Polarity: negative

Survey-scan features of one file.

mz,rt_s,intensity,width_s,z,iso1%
137.011,38,5.0e1,14,-,-
615.907,43,1.2e2,3,-,-
115.990,43,6.0e1,5,-,-
272.960,43,7.6e2,4,1,32
500.923,43,4.4e2,4,-,-
288.940,43,4.1e2,4,-,-
502.923,43,3.1e2,4,1,46
402.922,43,2.9e2,4,1,37
516.903,43,2.7e2,4,-,-
386.942,43,2.6e2,3,-,-
174.958,43,2.1e2,5,-,-
518.902,43,1.7e2,3,-,-
517.904,43,1.7e2,3,-,-
616.907,43,1.6e2,2,-,-
388.944,43,1.5e2,4,-,-
387.945,43,1.2e2,4,-,-
614.905,43,1.2e2,3,-,-
631.884,43,1.0e2,2,-,-
730.886,43,9.9e1,3,-,-
744.860,43,9.3e1,3,-,-
731.884,43,8.1e1,3,-,-
728.887,43,7.6e1,3,-,-
116.989,43,6.4e1,5,-,-
520.891,43,5.8e1,3,-,-
748.860,43,5.6e1,4,-,-
114.988,44,3.2e2,5,-,-
532.882,44,1.1e2,4,-,-
760.846,44,8.2e1,3,-,-
289.947,44,7.5e1,3,-,-
762.839,44,5.7e1,7,-,-
146.959,44,4.3e1,3,-,-
647.854,44,4.2e1,2,-,-
859.845,44,3.9e1,3,-,-
130.978,44,8.1e1,4,-,-
158.978,46,6.6e2,5,-,-
245.065,46,2.7e2,2,-,-
159.982,46,1.5e2,6,-,-
160.980,46,1.1e2,5,-,-
326.905,46,5.2e2,2,-,-
410.868,46,3.8e2,2,-,-
548.772,47,9.0e2,3,1,7
464.808,47,7.7e2,3,-,-
632.733,47,6.4e2,3,-,-
716.695,47,6.1e2,3,-,-
800.657,47,6.0e2,3,-,-
802.661,47,4.7e2,2,-,-
634.734,47,3.4e2,3,-,-
466.807,47,3.2e2,2,-,-
215.048,47,2.3e2,2,-,-
1136.513,47,2.3e2,2,-,-
112.987,47,1.9e2,3,-,-
280.912,47,1.3e2,3,-,-
1388.393,47,1.0e2,3,-,-
784.688,47,8.7e1,2,-,-
868.642,47,7.7e1,3,-,-
196.950,47,5.8e1,2,-,-
1036.569,47,5.3e1,4,-,-
296.884,47,1.3e3,4,-,-
212.924,47,4.6e2,3,-,-
886.628,47,3.3e2,3,-,-
382.846,47,3.1e2,3,-,-
298.885,47,3.0e2,3,-,-
214.923,47,8.0e1,3,-,-
1288.477,47,5.4e1,3,-,-
806.615,48,8.4e2,2,-,-
892.580,48,5.0e2,3,-,-
1064.476,48,1.5e2,3,-,-
508.956,48,1.1e2,3,-,-
676.880,48,9.0e1,3,-,-
128.959,48,2.8e3,3,-,-
554.730,48,3.7e2,2,-,-
812.582,48,3.5e2,2,-,-
130.960,48,3.3e2,3,-,-
766.796,48,1.3e2,2,-,-
131.083,49,3.0e2,5,-,-
173.104,49,1.0e3,3,-,-
104.035,49,7.9e2,2,-,-
154.064,49,1.4e2,3,-,-
131.047,50,6.3e2,2,-,-
108.904,50,3.9e2,2,-,-
110.902,50,2.6e2,2,-,-
132.031,50,1.0e3,2,-,-
127.052,50,2.9e2,2,-,-
678.656,50,1.5e2,5,-,-
128.038,50,1.4e2,3,-,-
388.778,50,6.2e1,2,-,-
208.060,51,4.0e2,2,-,-
504.768,51,3.7e2,3,-,-
640.704,51,2.8e2,3,-,-
194.947,51,2.5e2,2,-,-
333.063,51,2.2e2,4,-,-
350.827,51,2.1e2,4,-,-
776.640,51,1.6e2,3,-,-
195.053,51,1.4e2,3,-,-
466.812,51,1.3e2,5,-,-
486.764,51,1.2e2,3,-,-
332.819,51,9.4e1,2,-,-
162.942,51,7.7e2,2,-,-
197.922,51,3.1e2,3,-,-
368.837,51,3.0e2,4,-,-
469.791,51,1.8e2,2,-,-
605.724,51,1.1e2,2,-,-
209.049,51,8.6e1,2,-,-
370.833,51,6.4e1,3,-,-
214.894,51,6.4e1,4,-,-
667.895,51,5.6e1,2,-,-
516.915,51,4.7e1,3,-,-
245.048,52,3.2e2,4,-,-
102.057,52,5.0e1,3,-,-
107.994,53,4.8e1,4,-,-
353.093,53,1.2e2,3,-,-
165.042,53,7.0e1,4,-,-
299.034,54,5.9e1,3,-,-
603.009,54,1.7e2,4,-,-
261.076,54,1.6e2,6,-,-
738.934,54,8.6e1,4,-,-
135.032,54,3.9e1,4,-,-
318.745,55,1.1e2,3,-,-
700.988,55,8.8e1,4,-,-
535.038,55,5.2e1,5,-,-
565.053,55,6.8e2,14,-,-
316.742,55,2.6e2,3,-,-
232.896,55,2.5e2,3,-,-
606.081,55,1.9e2,4,-,-
535.047,55,6.1e1,10,-,-
575.019,56,6.0e2,5,-,-
719.210,56,4.0e2,2,-,-
405.115,56,3.7e2,2,1,28
1259.266,56,2.0e2,3,1,59
882.171,56,1.5e2,2,-,-
1262.239,56,1.1e2,3,-,-
603.158,56,1.0e2,3,-,-
478.046,56,8.3e1,2,-,-
1261.281,56,7.2e1,3,-,-
135.924,56,7.0e1,5,-,-
207.053,56,4.1e1,5,-,-
439.078,57,5.7e3,2,-,-
781.204,57,3.1e3,2,1,24
422.027,57,1.8e3,3,-,-
377.086,57,1.5e3,3,1,16
683.230,57,9.8e2,2,-,-
601.141,57,9.0e2,3,1,23
440.095,57,8.9e2,4,-,-
175.024,57,8.5e2,3,-,-
1123.330,57,8.2e2,2,-,-
1161.282,57,7.9e2,2,1,48
566.160,57,5.5e2,3,1,23
764.151,57,5.2e2,2,-,-
1503.404,57,5.2e2,2,-,-
819.158,57,3.6e2,3,1,44
441.092,57,3.6e2,4,-,-
342.116,57,3.3e2,3,1,21
943.262,57,2.9e2,2,-,-
242.082,57,2.7e2,2,-,-
337.082,57,2.5e2,2,-,-
179.058,57,2.4e2,3,-,-
209.069,57,2.4e2,3,-,-
1004.231,57,2.2e2,2,1,51
539.142,57,1.7e2,3,-,-
189.007,57,1.5e2,2,-,-
551.187,57,9.5e1,2,-,-
736.142,57,9.3e1,3,-,-
166.977,57,8.2e1,2,-,-
323.033,57,6.5e1,5,-,-
442.089,57,6.2e1,3,-,-
113.029,57,5.7e1,3,-,-
184.989,57,5.4e1,3,-,-
607.087,57,4.1e1,8,-,-
115.004,57,2.9e2,5,-,-
760.084,57,1.0e2,4,-,-
1053.084,57,8.4e1,4,-,-
737.077,57,7.9e1,6,-,-
306.080,57,7.3e1,2,-,-
557.964,57,7.2e1,4,-,-
1299.223,57,6.6e1,2,-,-
101.026,57,4.6e1,4,-,-
946.131,57,4.4e1,4,-,-
161.049,57,4.4e1,4,-,-
458.029,57,4.0e1,2,-,-
491.998,58,8.1e1,8,-,-
541.068,58,7.1e1,4,-,-
493.007,58,4.9e1,4,-,-
955.089,58,9.9e1,5,-,-
133.015,59,2.6e2,9,-,-
846.887,59,3.9e1,6,-,-
603.008,59,7.5e1,7,-,-
368.827,60,7.1e1,5,-,-
612.969,60,5.4e1,3,-,-
700.982,60,4.6e1,5,-,-
566.063,62,8.9e1,4,1,45
493.008,63,5.1e1,5,-,-
491.993,64,5.8e1,4,-,-
603.016,66,4.0e1,5,-,-
137.011,68,5.1e1,39,-,-
133.015,69,1.1e2,5,-,-
503.169,71,8.1e1,6,-,-
341.112,75,5.3e1,6,-,-
757.032,78,6.4e1,4,-,-
422.026,79,1.2e3,2,1,16
819.022,79,1.0e2,3,-,-
